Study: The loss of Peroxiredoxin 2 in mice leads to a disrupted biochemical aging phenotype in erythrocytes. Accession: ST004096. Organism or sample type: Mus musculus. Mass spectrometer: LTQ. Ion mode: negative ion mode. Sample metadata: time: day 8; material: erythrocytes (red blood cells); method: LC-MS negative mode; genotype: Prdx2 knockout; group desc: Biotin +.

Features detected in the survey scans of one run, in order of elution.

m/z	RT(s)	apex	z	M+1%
316.6	129	3.1e3	-	-
244.2	129	2.5e3	-	-
462.8	129	2.2e3	-	-
455.3	129	2.2e3	1	44
461.2	129	1.8e3	-	-
454.2	129	1.8e3	-	-
940.6	129	1.5e3	-	-
339.2	129	7.1e3	1	32
206.3	129	6.0e3	-	-
252.3	129	3.8e3	-	-
663.9	129	1.7e3	-	-
276.1	129	1.6e3	-	-
438.2	130	2.6e3	-	-
216.1	130	1.6e3	-	-
286.5	130	1.3e3	-	-
308.5	130	1.3e3	-	-
313.9	131	1.4e3	-	-
330.3	132	1.5e3	-	-
381.2	132	1.8e3	1	27
326.4	132	1.4e3	-	-
329.8	133	1.5e3	-	-
192.1	133	1.1e4	-	-
363.5	133	2.0e3	-	-
784.3	134	3.7e3	-	-
191.2	135	3.0e3	-	-
453.1	135	1.7e3	-	-
312.6	135	1.5e3	-	-
250.3	136	1.8e3	-	-
327.3	136	1.5e3	-	-
400.7	136	1.4e3	-	-
301.1	137	2.0e3	-	-
419.0	137	1.8e3	-	-
303.1	138	1.3e3	-	-
391.1	139	3.1e3	-	-
228.3	140	2.9e3	-	-
156.2	140	1.6e3	-	-
363.6	141	2.4e3	-	-
333.7	141	1.4e3	-	-
383.3	141	7.5e3	1	25
311.2	141	2.0e3	-	-
